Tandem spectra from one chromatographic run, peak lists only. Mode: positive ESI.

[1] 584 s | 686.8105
BEGIN PEAKS
686.8042 100
685.2319 17
684.5693 24
684.5065 22
683.5532 61
683.4747 33
629.5172 16
598.3776 14
563.3768 30
507.8419 16
380.2458 17
325.2152 16
294.1926 15
273.1841 20
264.1925 17
206.1485 17
195.1054 14
81.0326 14
END PEAKS

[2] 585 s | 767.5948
BEGIN PEAKS
767.6048 100
765.8674 15
765.8356 13
765.5356 26
765.1808 44
764.8552 56
764.2719 7
763.5909 7
740.8297 9
716.8146 7
679.4815 7
611.9122 7
598.9926 7
402.1843 8
399.3862 8
397.2890 13
249.0819 8
87.0423 8
END PEAKS

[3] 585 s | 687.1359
BEGIN PEAKS
687.1351 100
685.5356 28
685.4364 26
684.5414 24
683.5421 48
510.9050 12
467.3144 11
388.2217 11
329.1625 11
297.2233 16
293.2142 10
214.1343 11
187.1232 17
175.1322 17
157.1081 10
156.1129 11
117.0924 15
99.0813 11
END PEAKS

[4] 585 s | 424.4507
BEGIN PEAKS
424.4530 100
409.3117 4
384.8466 4
346.8004 5
269.9978 4
265.0996 7
262.1737 4
256.2596 5
242.9815 5
228.2233 4
204.1079 4
200.2012 7
191.1503 5
190.9417 5
160.9763 5
158.0385 5
156.0076 6
142.1668 6
END PEAKS

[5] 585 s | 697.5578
BEGIN PEAKS
697.5573 100
695.4796 8
695.3582 8
648.6896 8
625.5535 8
505.3245 7
495.3258 6
412.2185 7
411.7888 12
409.7512 7
395.0148 8
375.2280 7
267.1786 6
239.0418 7
209.1379 7
207.1489 6
190.9011 11
121.0966 8
END PEAKS

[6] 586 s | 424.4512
BEGIN PEAKS
424.4537 100
422.2029 4
411.3378 3
392.0134 4
272.0702 3
265.1148 5
247.1646 3
223.0913 4
217.0776 4
206.2146 4
194.0883 3
171.0788 5
163.0742 4
123.0383 5
121.0922 4
113.0588 4
101.0703 3
90.9746 4
END PEAKS

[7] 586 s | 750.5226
BEGIN PEAKS
748.8593 100
748.6262 55
748.0366 98
747.5346 48
747.4734 69
691.5665 49
682.9916 42
637.8832 45
595.5218 43
533.3384 49
475.2796 43
465.7351 49
339.2229 51
335.2177 49
297.1513 46
233.1471 54
184.8843 72
117.0917 83
END PEAKS

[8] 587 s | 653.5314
BEGIN PEAKS
653.5286 100
651.9250 9
650.9391 7
616.6678 8
485.3453 7
462.2993 7
437.2445 8
346.1638 7
341.1809 8
320.1834 13
313.1241 9
307.1984 9
302.1331 8
276.9801 10
267.0857 7
235.1560 11
156.1138 7
155.0048 7
END PEAKS

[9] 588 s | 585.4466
BEGIN PEAKS
585.4484 100
583.4807 6
583.3818 7
582.9805 3
566.0269 4
558.0173 5
556.8566 3
423.0689 3
417.2118 3
351.1358 5
277.2189 4
267.8960 4
267.1477 5
235.1473 4
219.1708 3
193.7696 5
123.0402 3
107.9707 4
END PEAKS

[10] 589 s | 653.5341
BEGIN PEAKS
653.5363 100
651.9717 6
651.4579 5
587.4451 6
549.9973 10
546.9246 5
425.3171 5
411.3446 5
407.3228 6
355.0139 5
345.9733 5
321.1357 5
295.1501 5
267.1254 5
243.1584 7
205.0972 5
117.9575 6
87.0401 5
END PEAKS

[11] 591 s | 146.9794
BEGIN PEAKS
146.9787 43
136.0878 4
134.9633 4
133.9596 77
132.9702 4
123.9632 100
END PEAKS

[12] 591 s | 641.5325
BEGIN PEAKS
641.5316 100
639.9575 7
639.5754 2
639.5244 9
639.4603 8
638.9286 4
638.1833 2
511.2191 2
501.4248 2
375.8981 2
305.1616 2
277.1899 3
275.1758 2
266.1423 2
223.1539 2
217.1040 2
193.0840 4
108.0861 3
END PEAKS

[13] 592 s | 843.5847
BEGIN PEAKS
843.5814 100
842.0558 12
841.6118 21
841.2526 18
841.1110 16
840.2681 14
793.3858 13
785.0062 10
767.5098 13
730.1848 13
727.4381 12
582.3734 11
498.3237 10
401.2193 12
282.2926 12
173.0811 21
159.0808 11
133.0844 12
END PEAKS

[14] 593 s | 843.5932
BEGIN PEAKS
843.5933 100
841.7091 10
841.6185 23
841.1179 10
840.7003 9
839.8188 9
835.5699 8
834.5764 9
799.5052 8
788.2139 10
784.5432 12
457.3581 8
337.1454 9
331.1997 8
318.9818 8
292.1896 11
283.2725 8
175.1362 8
END PEAKS

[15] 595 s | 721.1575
BEGIN PEAKS
721.1612 100
719.5048 14
719.0065 14
718.4994 15
718.1390 9
717.5180 11
691.0042 9
685.4478 11
576.8845 8
460.3355 12
397.9390 10
341.8319 8
306.8736 9
291.1901 9
224.0859 11
169.9082 8
124.9974 8
87.0400 8
END PEAKS

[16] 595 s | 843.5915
BEGIN PEAKS
843.5930 100
841.5834 8
841.2942 7
841.1037 20
840.5496 9
839.6050 8
823.4025 9
804.7557 8
784.8653 8
784.1673 8
660.4655 7
339.1513 9
322.0785 6
264.1870 7
201.1587 7
177.0885 8
175.1361 13
173.1479 10
END PEAKS

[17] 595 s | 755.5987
BEGIN PEAKS
755.5993 100
753.6079 13
753.5673 16
753.3592 9
752.4973 9
752.1014 11
712.8512 9
696.4561 10
541.4457 8
511.8409 10
509.3745 13
480.2932 8
421.3126 8
329.1554 8
325.3253 10
308.2014 11
287.1930 11
183.0994 8
END PEAKS

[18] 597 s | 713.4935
BEGIN PEAKS
711.5703 100
711.4670 29
710.8179 8
710.1402 8
587.5815 9
529.4058 8
496.8348 13
460.8051 9
438.7900 8
433.1481 8
367.1749 11
285.0691 8
282.1686 12
262.8444 10
223.8102 8
216.1484 9
117.0947 18
101.0959 9
END PEAKS

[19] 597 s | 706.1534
BEGIN PEAKS
706.1492 100
704.4869 8
704.1797 7
703.5067 24
702.8330 9
702.5327 15
663.4703 10
507.3983 7
501.2104 7
390.3104 8
380.2429 11
225.9709 11
223.1524 10
203.1172 9
190.8993 7
186.1225 7
175.1309 7
111.0027 7
END PEAKS

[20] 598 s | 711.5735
BEGIN PEAKS
711.5784 100
710.0030 13
709.4886 11
708.5837 12
708.4977 9
707.8035 13
655.4445 10
583.3961 10
480.8485 8
431.7993 11
339.0127 8
305.8767 10
262.8364 9
235.1402 8
223.0939 9
211.0940 10
117.0882 10
94.9338 9
END PEAKS

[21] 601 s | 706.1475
BEGIN PEAKS
706.1462 100
704.5675 19
703.5051 16
703.3910 7
699.4575 6
679.4526 7
663.4040 6
509.3146 6
505.3481 8
437.2724 9
390.3171 20
389.2157 7
372.2502 7
285.8583 8
244.1539 7
175.1347 12
157.1002 7
117.0873 7
END PEAKS

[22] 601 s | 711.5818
BEGIN PEAKS
711.5745 100
708.5005 10
529.3815 9
485.3116 7
437.7918 9
409.2706 8
383.1542 8
332.9593 10
331.7257 8
325.2211 10
247.8290 21
243.1598 8
230.0468 7
216.9969 9
157.1035 7
147.0013 7
123.0441 9
108.0864 12
END PEAKS

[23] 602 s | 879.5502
BEGIN PEAKS
877.2415 8
863.6539 5
832.9229 4
824.2021 4
823.2324 4
676.4171 4
597.6695 5
583.9007 4
496.8324 4
459.3901 4
394.7769 5
381.2378 5
331.7082 5
226.9442 6
218.1120 20
217.1044 100
215.0884 6
194.1037 4
END PEAKS

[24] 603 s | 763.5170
BEGIN PEAKS
763.5279 8
761.5540 8
761.4883 11
760.6318 10
717.9481 8
706.4788 10
651.4974 8
620.4061 9
540.8461 10
525.2749 9
496.3228 9
405.2386 8
375.1909 9
297.2413 9
292.1256 10
251.0793 10
137.0612 8
101.0701 100
END PEAKS

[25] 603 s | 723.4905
BEGIN PEAKS
721.8365 5
721.4974 4
721.1605 11
720.8300 11
720.0031 4
687.4419 5
686.4356 31
685.4354 100
664.4565 7
663.4552 16
607.3875 8
551.3345 7
496.2752 5
495.2653 15
439.2058 10
END PEAKS

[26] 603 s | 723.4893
BEGIN PEAKS
721.4811 4
721.1653 7
720.8182 4
686.4398 36
685.4367 100
664.4536 7
663.4578 19
608.3878 3
607.3886 8
552.3362 3
551.3306 11
496.2636 6
495.2650 14
439.2058 9
327.0788 4
END PEAKS

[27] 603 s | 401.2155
BEGIN PEAKS
399.3078 100
399.1867 6
360.6888 6
354.6588 6
353.6809 15
353.1767 10
352.6801 25
350.9899 6
344.6631 5
280.0770 6
278.0779 8
247.9885 5
203.0060 5
118.9625 6
117.9556 8
117.9322 7
115.9641 8
107.0839 6
END PEAKS

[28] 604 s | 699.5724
BEGIN PEAKS
699.5726 100
697.9831 3
697.4932 9
696.9885 20
696.4976 13
669.9427 3
649.0780 4
583.3956 5
525.3565 3
477.3370 3
387.2378 3
371.2329 3
322.2051 3
302.2090 4
282.2450 3
267.1762 6
248.1629 4
157.0864 4
END PEAKS

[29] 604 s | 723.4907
BEGIN PEAKS
721.1575 4
720.8185 3
687.4453 5
686.4384 32
685.4366 100
664.4586 15
663.4546 33
607.3912 5
551.3295 6
495.2664 8
439.2026 5
383.1382 4
END PEAKS

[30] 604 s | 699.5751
BEGIN PEAKS
699.5740 100
697.9971 3
697.6936 3
697.5814 3
697.4959 7
696.9996 6
696.4906 11
564.3931 3
554.3884 4
505.3336 5
473.3088 3
438.2831 5
380.2651 4
353.9034 4
331.2216 3
274.1731 3
229.1531 3
117.0921 3
END PEAKS

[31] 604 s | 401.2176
BEGIN PEAKS
399.3846 6
399.3061 100
389.7077 15
377.9982 9
354.1866 7
353.7097 5
353.6740 13
353.1790 16
352.6793 53
345.6832 5
344.6689 6
325.1518 5
317.0103 6
278.0816 6
271.1226 8
262.0471 9
248.9825 5
115.9660 7
END PEAKS

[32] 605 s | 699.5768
BEGIN PEAKS
699.5745 100
697.9946 4
697.5677 3
697.4958 8
697.1802 2
696.9981 6
696.4927 8
496.3248 2
438.2938 2
345.2362 2
331.2268 2
267.1741 3
248.1608 2
244.1670 2
228.8275 2
175.1141 1
157.1024 1
117.0892 2
END PEAKS

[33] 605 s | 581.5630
BEGIN PEAKS
581.5643 100
579.4106 13
579.3663 11
565.5760 7
563.5510 21
543.0587 9
522.9594 7
442.2730 8
433.1261 8
359.1585 7
344.3354 33
343.3312 33
326.3073 12
325.3259 37
283.2827 33
282.2766 91
124.0745 9
90.9754 8
END PEAKS

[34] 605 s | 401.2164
BEGIN PEAKS
399.3110 100
379.0290 7
377.9955 6
354.6747 6
354.1712 5
353.1792 15
352.6801 33
329.9672 5
321.1656 5
307.0174 5
264.0192 7
238.0486 8
222.0145 5
196.0679 5
190.9019 5
150.9607 6
119.9541 8
115.9616 9
END PEAKS

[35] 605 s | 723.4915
BEGIN PEAKS
721.5016 4
721.1489 6
720.8256 4
687.4449 6
686.4374 34
685.4379 100
665.4589 3
664.4501 8
663.4568 16
607.3871 5
552.3411 5
551.3327 7
495.2653 11
439.2057 8
383.1404 4
327.0843 3
END PEAKS

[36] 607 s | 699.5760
BEGIN PEAKS
699.5748 100
697.9902 2
697.4972 8
697.0041 3
696.4918 5
678.2404 1
612.4047 1
582.3806 1
554.8775 1
525.3510 2
496.3383 1
441.3228 1
389.2658 1
380.2462 1
379.2430 1
368.3292 1
363.9097 1
267.1762 2
END PEAKS

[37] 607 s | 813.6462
BEGIN PEAKS
813.6470 100
811.8048 7
811.5502 7
811.0718 6
810.2701 6
805.8110 5
797.0178 5
756.3103 5
754.8315 12
729.7054 7
674.4852 5
660.1290 5
493.6765 5
320.2006 7
185.9584 5
173.0765 5
153.0672 6
99.0787 5
END PEAKS

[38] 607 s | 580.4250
BEGIN PEAKS
580.4238 100
578.4695 34
577.4805 83
577.4124 13
343.3331 18
326.3145 18
326.2169 8
325.3281 17
283.2825 34
282.2789 40
270.2195 11
226.9509 8
217.1113 8
207.0940 8
191.0608 11
177.0004 17
144.0779 11
115.9632 8
END PEAKS

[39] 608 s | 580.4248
BEGIN PEAKS
580.4185 100
578.5634 11
578.4855 28
577.4819 88
577.4274 12
435.0550 9
421.1812 9
343.3521 11
340.3038 8
329.0990 8
297.9889 8
283.2849 25
282.2737 20
280.1062 8
249.1412 8
243.1665 10
149.0314 10
123.0783 8
END PEAKS

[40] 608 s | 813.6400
BEGIN PEAKS
813.6432 100
812.0624 6
811.8143 9
811.0640 9
810.6386 10
809.5369 7
805.0509 6
793.0098 6
769.7742 6
755.8295 11
727.4255 6
637.4922 6
611.4343 7
604.9655 6
557.3931 8
477.3846 5
241.8255 5
210.8900 9
END PEAKS

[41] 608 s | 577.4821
BEGIN PEAKS
577.4809 100
575.4128 23
574.5251 4
574.4659 6
554.0359 4
539.8944 5
534.9675 6
380.2299 4
351.9234 4
324.8690 5
289.1769 4
282.2747 16
281.1529 6
209.1014 4
205.0891 5
190.8949 4
139.0757 4
113.0583 4
END PEAKS

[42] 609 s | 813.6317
BEGIN PEAKS
813.6424 100
811.5772 7
811.5369 11
811.3013 11
811.1790 6
810.9212 5
810.8078 5
759.8444 5
755.1413 5
700.9728 5
687.5848 5
598.2383 7
563.4316 6
281.8545 4
177.1093 5
137.0555 4
125.0883 5
119.0847 4
END PEAKS

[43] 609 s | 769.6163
BEGIN PEAKS
769.6185 100
768.0204 5
767.6442 6
766.6005 6
766.5369 6
766.0377 5
754.7538 4
747.0259 4
729.0175 5
707.3246 5
583.4124 4
583.3621 5
527.0969 4
363.2831 4
311.1507 6
235.1590 4
195.1020 5
102.0999 5
END PEAKS

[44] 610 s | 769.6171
BEGIN PEAKS
769.6123 100
767.6175 5
766.8881 5
766.6024 6
765.9885 4
755.0528 5
733.7988 5
714.4772 5
586.5495 4
519.8598 5
517.3361 4
474.9663 4
447.0255 4
411.2427 4
364.1990 4
311.1077 4
175.1343 5
124.0861 4
END PEAKS

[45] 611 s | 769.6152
BEGIN PEAKS
769.6143 100
767.6323 4
767.5430 4
767.1815 3
766.4858 3
753.0701 4
713.4900 3
709.1771 4
685.4302 3
602.5197 3
599.2701 3
357.2049 3
287.0400 3
233.0600 3
175.1264 4
152.9526 3
117.0927 3
99.0814 5
END PEAKS

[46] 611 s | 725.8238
BEGIN PEAKS
725.8279 72
724.0421 19
723.5400 18
689.4412 11
687.6583 14
687.4409 13
686.4412 21
686.4083 15
685.4418 100
644.4032 11
598.1455 18
584.3722 15
536.7124 15
485.3069 11
344.8943 12
333.1298 11
311.8874 14
176.7938 11
END PEAKS

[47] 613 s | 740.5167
BEGIN PEAKS
740.5068 100
738.7001 7
738.5857 7
738.2673 7
737.5914 14
723.8356 9
714.3331 6
660.6519 7
621.4168 8
611.4000 7
569.3645 9
455.4316 7
342.9044 8
329.1594 8
266.8699 6
227.0678 7
213.1653 7
117.0917 7
END PEAKS

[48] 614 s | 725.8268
BEGIN PEAKS
725.8320 100
724.0245 15
723.8466 15
723.5185 11
723.4310 8
687.4686 7
686.4396 18
685.4387 52
663.2896 7
563.2982 7
551.3164 7
525.3577 8
467.3075 9
430.7922 7
409.2744 9
325.2126 7
215.1458 6
173.0737 8
END PEAKS

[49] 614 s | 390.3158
BEGIN PEAKS
388.3481 57
386.0228 100
373.2402 60
366.9870 83
350.9513 73
304.2909 83
251.0427 57
235.1705 90
221.1164 60
160.0408 87
148.9609 90
80.9454 60
END PEAKS

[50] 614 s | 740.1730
BEGIN PEAKS
740.1748 100
738.5161 23
737.7395 12
737.6024 20
737.3695 13
730.5155 14
705.0912 13
688.9361 13
644.4367 13
551.4098 12
422.3451 12
419.3479 14
347.0253 15
345.2303 14
302.2073 15
205.1025 14
189.0033 12
147.1003 14
END PEAKS

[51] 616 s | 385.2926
BEGIN PEAKS
385.2880 100
383.3163 14
383.2827 12
383.2512 6
383.1967 9
383.1260 6
327.1642 6
322.9913 8
315.1926 7
311.0994 7
286.0825 5
218.9170 6
209.0809 6
197.0747 10
195.0668 7
137.0591 12
125.0586 5
123.0429 21
END PEAKS

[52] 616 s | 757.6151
BEGIN PEAKS
757.6229 100
755.6229 30
755.5117 12
755.1987 7
754.8440 15
753.6030 7
739.4781 9
710.4684 8
684.9475 8
463.2049 7
441.1930 8
439.2014 8
419.2372 7
289.9490 8
273.1900 10
267.1156 7
198.2322 8
173.0805 8
END PEAKS

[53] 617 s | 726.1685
BEGIN PEAKS
726.1639 100
724.5064 16
724.1821 8
723.9529 10
687.4482 8
686.4487 15
685.4439 42
663.4532 10
552.3304 8
525.3492 7
473.8125 7
467.3083 9
394.2435 8
389.2391 7
327.0783 7
287.1927 7
248.1701 9
217.1040 11
END PEAKS

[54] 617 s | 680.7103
BEGIN PEAKS
680.7180 100
676.4760 21
659.6247 21
641.2726 22
583.3848 22
555.3669 30
518.3314 26
492.0161 25
406.1818 20
393.0227 21
380.2332 36
379.2103 24
327.1415 28
256.1256 20
250.8061 33
219.9295 25
204.9704 20
117.0920 29
END PEAKS

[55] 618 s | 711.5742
BEGIN PEAKS
711.5782 100
709.4989 8
708.4951 9
704.3814 5
667.4609 6
661.7504 6
539.8540 6
445.2661 7
434.5310 6
341.0641 5
331.7328 6
314.1569 5
248.8747 7
236.1300 6
235.1309 5
195.1479 6
137.1047 5
88.0450 5
END PEAKS

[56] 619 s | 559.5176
BEGIN PEAKS
559.5201 100
557.4983 7
557.2843 11
556.8564 8
517.9398 6
485.5685 6
401.8308 5
391.0199 8
364.1386 6
357.2020 5
339.1274 5
308.2737 5
282.2783 12
230.0816 6
217.0207 6
167.9987 5
137.0553 5
106.9637 5
END PEAKS

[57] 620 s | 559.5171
BEGIN PEAKS
559.5187 100
557.4969 2
557.4164 3
557.0108 3
537.0016 2
383.1664 2
338.1675 2
333.0091 2
317.0280 2
313.2737 2
284.1020 2
269.2419 4
256.2262 3
212.1053 2
176.9892 2
173.0729 5
166.0572 3
151.0723 3
END PEAKS

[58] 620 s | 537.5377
BEGIN PEAKS
537.5389 55
478.0504 9
387.0694 7
351.1732 7
335.1419 7
318.7934 7
308.8170 9
307.1591 12
300.9448 8
300.3104 9
283.2849 25
282.2775 100
281.2975 39
270.8659 7
268.1193 7
254.0695 7
179.0616 10
130.1113 9
END PEAKS

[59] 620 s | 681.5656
BEGIN PEAKS
681.5635 100
679.5347 6
679.4719 15
679.3870 6
678.9730 6
678.4584 7
678.3812 6
678.2213 7
677.9532 6
666.4602 6
637.6508 7
615.4979 6
603.7379 6
512.3377 6
466.3461 6
322.2032 5
273.7918 8
186.1211 7
END PEAKS

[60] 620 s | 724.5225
BEGIN PEAKS
722.2573 12
721.2409 13
687.7552 11
687.4378 12
686.4393 33
685.4335 100
681.1920 12
681.0832 12
667.0400 11
506.3547 28
495.2675 14
390.2157 11
387.2219 12
333.1805 12
325.2160 19
300.9974 11
267.1858 11
117.9655 14
END PEAKS

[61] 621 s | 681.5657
BEGIN PEAKS
681.5667 100
679.4707 4
679.0079 4
678.4371 4
678.1927 7
677.9872 4
657.5719 4
621.4411 4
615.0616 4
447.3260 4
409.7632 4
351.2093 4
326.0902 5
301.8580 4
258.1469 6
251.1254 4
177.1203 5
173.0774 5
END PEAKS

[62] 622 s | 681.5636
BEGIN PEAKS
681.5631 100
679.4462 5
679.3203 4
678.7359 7
678.4109 5
619.9607 5
615.9829 4
553.3629 7
512.6734 4
480.3281 4
428.9185 5
413.1837 4
401.0162 4
393.7710 6
383.0742 4
327.0781 4
267.1199 4
247.8189 5
END PEAKS

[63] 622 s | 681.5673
BEGIN PEAKS
681.5662 100
679.4490 3
678.9979 4
678.7100 4
678.5221 5
678.4670 4
671.0165 6
620.8486 4
590.0715 3
454.9690 4
438.8218 5
341.2392 6
296.7058 4
293.1542 3
263.1282 4
247.8292 9
237.1113 5
219.0186 3
END PEAKS

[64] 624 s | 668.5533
BEGIN PEAKS
668.5557 100
666.9413 16
665.5357 22
664.9788 13
648.4385 11
627.2675 12
609.3276 15
539.2707 13
505.2447 11
500.2245 11
397.9372 17
343.8790 10
323.0069 13
282.2653 11
197.0749 20
166.1270 11
147.0635 11
109.1070 10
END PEAKS

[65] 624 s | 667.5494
BEGIN PEAKS
667.5518 100
665.8180 5
665.4785 5
665.4403 6
664.4565 9
626.8044 3
559.5076 3
509.0322 3
497.2258 3
372.0663 3
329.1923 3
283.2784 3
275.9808 3
225.1514 3
223.2236 3
195.8085 3
117.0944 3
99.0805 3
END PEAKS

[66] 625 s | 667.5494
BEGIN PEAKS
667.5479 100
665.4772 9
664.5428 7
664.4738 8
664.4416 7
625.8762 7
608.3143 6
603.0540 7
541.6943 6
466.9806 5
429.3636 6
398.2810 6
367.2181 6
284.8654 7
235.0981 7
233.1555 6
175.1374 7
135.0043 6
END PEAKS

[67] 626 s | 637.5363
BEGIN PEAKS
637.5399 100
635.2900 7
634.5180 6
634.4493 9
634.1769 11
633.9025 6
510.9263 6
509.1985 5
414.7563 6
347.0031 6
308.7603 8
295.1899 9
285.0312 6
235.1294 5
190.9228 7
145.0074 6
137.0594 6
80.9484 6
END PEAKS

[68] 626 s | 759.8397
BEGIN PEAKS
758.2158 4
757.6172 100
757.0010 5
736.1477 4
694.7084 4
532.0405 4
410.2728 3
363.1736 3
356.6805 4
294.1414 4
237.1158 3
217.1027 4
193.0121 3
117.0977 4
END PEAKS

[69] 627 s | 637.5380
BEGIN PEAKS
637.5361 100
635.4150 5
635.3074 6
635.1843 5
634.4324 8
634.1784 5
631.4330 4
284.0949 4
283.1454 4
282.2748 4
267.1533 5
267.1204 6
244.1271 3
226.0457 4
224.9257 5
176.0253 4
147.1125 3
132.9906 5
END PEAKS

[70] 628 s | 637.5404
BEGIN PEAKS
637.5355 100
635.4359 10
634.4329 6
633.9172 3
611.9373 4
597.0241 4
566.4045 3
562.6431 3
519.2395 3
418.9831 3
401.0733 3
397.1684 3
379.2465 3
337.0325 4
293.1424 3
251.1149 3
193.0806 3
154.0554 3
END PEAKS

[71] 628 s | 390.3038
BEGIN PEAKS
388.2824 76
347.1454 94
345.0402 51
279.1569 55
276.0211 88
240.0568 55
229.1960 91
174.0254 64
167.9920 76
167.1019 48
132.9683 100
END PEAKS

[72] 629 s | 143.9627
BEGIN PEAKS
131.9618 61
130.9490 5
121.9658 100
117.9799 3
115.9573 3
114.9575 7
111.0504 5
103.9566 4
END PEAKS

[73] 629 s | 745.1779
BEGIN PEAKS
745.1760 100
743.5667 18
743.4836 8
743.4051 24
743.2003 8
742.9973 8
742.8724 14
742.6458 8
728.4937 8
723.0244 11
718.4594 13
714.9265 8
576.3355 8
553.8642 11
524.8517 8
460.2775 8
353.2932 9
99.0797 9
END PEAKS

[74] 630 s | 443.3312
BEGIN PEAKS
443.3354 100
441.3703 4
441.3191 11
441.1983 8
441.1302 5
379.1911 5
307.1629 4
273.9981 5
268.1687 8
260.9614 6
251.1229 6
228.9556 5
213.1280 4
207.1006 5
187.1029 7
136.0406 4
134.9989 7
80.9449 4
END PEAKS
